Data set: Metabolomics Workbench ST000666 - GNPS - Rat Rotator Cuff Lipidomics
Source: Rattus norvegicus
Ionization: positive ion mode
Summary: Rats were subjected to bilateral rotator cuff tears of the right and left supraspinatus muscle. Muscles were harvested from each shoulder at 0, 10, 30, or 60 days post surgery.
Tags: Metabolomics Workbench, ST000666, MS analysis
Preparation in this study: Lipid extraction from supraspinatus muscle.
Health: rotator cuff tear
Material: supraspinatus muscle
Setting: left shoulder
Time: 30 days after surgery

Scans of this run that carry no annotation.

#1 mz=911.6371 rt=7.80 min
184.073   83
554.327   43
787.662   65
813.685   999
871.685   163
871.733   152

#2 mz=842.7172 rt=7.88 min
184.072   395
264.269   268
282.279   42
604.600   102
612.610   95
626.532   54
629.526   128
630.516   134
630.616   999
766.656   194
784.582   238
784.664   74

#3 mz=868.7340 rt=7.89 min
184.072   93
630.617   105
766.654   40
784.586   38
792.670   124
810.599   215
842.679   877
868.732   999

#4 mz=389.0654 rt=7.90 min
116.968   131
195.036   999
313.275   265
371.054   208
389.063   54

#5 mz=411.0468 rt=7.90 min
195.036   780
217.017   999
313.273   50
371.054   160
389.066   55
411.047   117

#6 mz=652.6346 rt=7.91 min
59.063   51
239.238   61
257.247   62
264.268   44
265.252   62
313.274   999
339.290   936
353.268   81
381.299   211
547.472   65
575.506   63
577.520   965
634.615   106
652.633   260

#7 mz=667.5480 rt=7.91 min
252.268   42
264.269   146
313.275   424
339.289   425
353.269   301
355.286   51
381.299   680
547.475   305
575.505   189
577.518   852
607.453   49
616.600   131
634.613   298
650.498   40
652.550   999
652.633   660

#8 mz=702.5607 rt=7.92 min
313.276   65
339.290   88
381.300   118
405.299   114
407.315   134
547.469   50
575.504   55
577.522   150
597.487   124
617.510   71
634.610   57
652.548   170
652.629   116
667.526   999
685.551   48
702.567   624

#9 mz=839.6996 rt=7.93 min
184.073   130
652.600   336
776.592   452
780.574   44
835.667   999

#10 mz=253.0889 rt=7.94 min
59.064   402
116.969   357
195.036   999
237.083   44
253.090   83

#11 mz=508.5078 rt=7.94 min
165.090   166
177.092   59
195.035   999
205.120   51
253.090   105
317.256   49
371.052   96
429.375   743
429.400   129
508.508   959

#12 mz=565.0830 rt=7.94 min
195.036   334
329.007   116
371.055   999
429.374   136
508.508   410
565.085   75

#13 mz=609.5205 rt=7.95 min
252.268   64
264.269   704
282.279   101
371.054   109
558.562   76
576.570   999

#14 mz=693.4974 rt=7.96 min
59.063   53
295.193   62
321.211   373
339.220   130
377.235   84
387.290   149
576.569   49
631.624   62
633.480   978
644.530   999
649.517   446

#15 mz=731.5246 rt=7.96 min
184.073   129
313.205   42
321.210   146
339.220   139
377.237   66
633.474   496
644.531   204
649.516   125
693.538   999

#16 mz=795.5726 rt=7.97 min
184.073   203
385.277   45
633.477   124
633.581   506
644.542   43
649.519   66
693.531   423
731.601   210
774.546   150
774.616   999

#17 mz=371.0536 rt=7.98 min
116.968   48
195.036   320
310.996   42
329.007   78
339.290   999
371.054   361

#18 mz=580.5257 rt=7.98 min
195.036   429
268.952   55
310.998   81
329.007   166
339.290   938
371.055   603
562.524   49
580.532   999

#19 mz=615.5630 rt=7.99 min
252.270   63
264.269   714
282.280   97
313.271   165
314.279   163
315.280   169
316.285   43
337.275   65
339.290   154
340.292   127
341.295   140
342.297   80
371.054   47
558.554   42
567.532   43
576.572   538
579.521   65
580.528   999
584.577   50
594.510   53
594.580   75
598.543   45
602.542   349
602.585   669
615.565   329

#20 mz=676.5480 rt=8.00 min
355.285   87
356.287   121
357.288   97
379.284   46
380.288   165
381.291   110
408.318   53
549.478   75
577.510   158
616.177   132
617.512   999
654.557   793
676.548   159

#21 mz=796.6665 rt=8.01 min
184.073   355
264.269   50
616.599   92
691.531   59
789.628   629
789.678   999
796.664   652

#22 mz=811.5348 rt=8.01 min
184.073   615
185.077   57
217.019   76
262.253   64
264.270   102
616.603   186
617.177   229
617.508   181
631.622   134
634.613   81
655.570   102
752.590   98
789.620   513
789.680   842
793.674   393
796.581   274
796.667   999

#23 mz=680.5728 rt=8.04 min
203.180   74
269.227   113
287.238   100
341.306   999
361.275   160
627.537   160
645.543   128
662.569   117
680.572   194

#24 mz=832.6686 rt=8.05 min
184.073   237
684.203   63
686.616   85
827.630   49
827.698   999
832.670   307

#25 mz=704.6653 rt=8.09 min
59.064   135
313.274   16
379.286   76
381.301   152
407.315   121
573.489   141
601.520   58
628.605   38
661.541   33
678.568   344
704.666   999

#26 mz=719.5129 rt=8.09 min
59.064   89
319.196   94
628.600   45
659.494   185
678.567   82
704.572   82
704.667   999
719.513   237

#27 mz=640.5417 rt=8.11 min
262.254   119
263.255   91
264.268   96
265.273   67
337.274   101
338.277   200
339.281   186
340.292   58
341.273   54
341.304   160
342.308   229
343.311   186
355.283   54
367.285   85
369.299   50
381.300   97
535.472   63
563.507   49
604.536   72
605.542   999
611.601   49
623.548   59
628.602   439
629.555   772
629.602   526

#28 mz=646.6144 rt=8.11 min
262.253   222
264.268   213
338.276   63
339.281   48
341.304   78
342.308   72
605.539   375
610.594   97
628.603   999
629.550   167
629.605   81
640.560   225
646.612   277

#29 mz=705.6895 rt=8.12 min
59.063   95
628.601   127
668.529   181
668.594   748
683.520   999

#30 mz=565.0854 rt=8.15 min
195.035   252
217.017   327
310.998   43
329.008   114
371.054   999
411.046   77
565.085   69

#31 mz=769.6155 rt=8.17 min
59.064   45
184.072   82
313.275   83
341.306   133
392.293   68
420.323   55
577.517   94
591.572   51
628.535   302
629.553   210
647.555   60
664.587   89
732.581   999

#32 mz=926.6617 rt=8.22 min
448.345   77
508.366   173
810.681   90
866.638   102
886.746   999
926.660   797

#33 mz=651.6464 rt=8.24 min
59.062   93
250.252   85
251.242   44
264.250   40
264.267   80
313.277   133
325.276   152
327.286   224
339.288   202
341.307   129
353.297   43
355.322   55
557.158   80
591.531   999
593.583   75
598.586   60
609.548   87
616.172   379
616.601   282
626.569   342
633.647   62
651.653   180

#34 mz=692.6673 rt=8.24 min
264.269   82
282.280   42
311.291   125
341.307   67
342.308   66
365.299   58
369.300   326
379.281   109
393.299   102
395.314   72
407.315   274
421.329   60
547.465   43
561.485   324
575.501   62
589.511   48
591.534   150
616.600   121
630.614   84
631.560   104
633.634   41
648.627   314
649.564   70
651.537   81
651.652   83
666.566   999
666.637   666
692.670   210

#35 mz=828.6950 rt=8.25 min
184.073   999
264.267   74
630.616   123
648.627   159
797.687   64
810.680   379
815.699   490
828.693   401

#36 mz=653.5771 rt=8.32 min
264.268   316
265.271   205
337.274   40
338.279   45
355.285   130
355.316   54
356.322   49
383.317   74
385.274   68
523.469   126
551.511   57
579.535   70
615.623   110
618.553   157
628.549   243
632.639   48
633.505   513
633.636   999
635.644   59

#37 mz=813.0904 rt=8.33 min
264.268   224
614.623   128
632.633   455
650.643   71
794.686   999

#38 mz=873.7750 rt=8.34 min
184.072   260
794.685   44
815.701   757
841.716   999

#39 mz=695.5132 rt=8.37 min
59.063   766
268.303   45
295.193   51
323.224   96
341.236   42
355.285   67
381.301   280
383.315   161
385.273   561
549.488   350
577.524   127
580.538   206
635.490   198
650.645   334
652.660   109
654.568   182
668.576   49
668.656   396
670.558   382
670.610   999

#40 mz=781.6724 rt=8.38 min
59.062   50
184.072   96
342.307   40
383.316   266
455.311   93
576.498   95
598.483   63
598.500   45
623.514   107
628.539   489
670.611   149
695.520   171
695.567   430
695.616   85
722.479   132
728.583   999
733.539   993
733.665   101
769.550   266
769.597   786
769.651   98

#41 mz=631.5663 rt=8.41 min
252.268   103
253.272   64
264.269   999
265.272   725
282.279   166
283.282   105
579.535   296
581.544   48
601.611   81
613.609   380
616.178   48
619.528   608

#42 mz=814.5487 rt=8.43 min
184.073   167
630.619   58
634.648   287
652.661   497
706.587   135
706.683   999
796.696   66
814.550   131

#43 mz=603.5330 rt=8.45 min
195.035   115
310.995   39
313.274   415
329.000   58
329.013   71
339.290   181
353.045   61
371.053   969
563.537   694
565.080   95
581.548   407
603.530   999

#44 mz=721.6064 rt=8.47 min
59.063   226
263.237   26
381.300   30
383.315   305
407.315   385
409.333   32
575.503   500
680.580   64
721.607   999

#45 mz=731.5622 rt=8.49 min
184.073   48
383.315   64
384.318   62
409.332   72
410.335   89
457.330   41
458.336   57
626.521   90
685.538   999
713.566   139
714.572   78

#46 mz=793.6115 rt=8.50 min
184.074   16
197.080   59
237.112   15
355.191   16
383.318   19
384.320   17
409.335   25
410.335   30
457.334   16
458.339   21
494.393   21
626.523   42
652.537   38
685.538   198
713.570   32
714.576   24
729.561   27
731.602   369
761.589   19
793.614   999

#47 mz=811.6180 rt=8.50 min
184.073   91
197.080   39
617.180   43
685.542   52
731.603   102
779.599   91
793.615   684
811.617   999

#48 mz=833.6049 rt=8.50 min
184.073   304
829.718   999
833.605   502

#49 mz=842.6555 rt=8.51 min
184.073   120
195.036   116
829.715   826
833.608   999
833.702   171
842.661   264

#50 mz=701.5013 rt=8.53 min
407.315   135
575.502   999
701.511   329

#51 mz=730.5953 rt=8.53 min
184.073   14
203.179   13
269.225   13
287.236   21
313.252   21
339.288   28
383.314   69
407.317   34
409.331   134
411.346   32
431.314   29
457.331   65
575.503   267
625.520   74
701.510   221
701.605   13
713.572   47
730.596   999
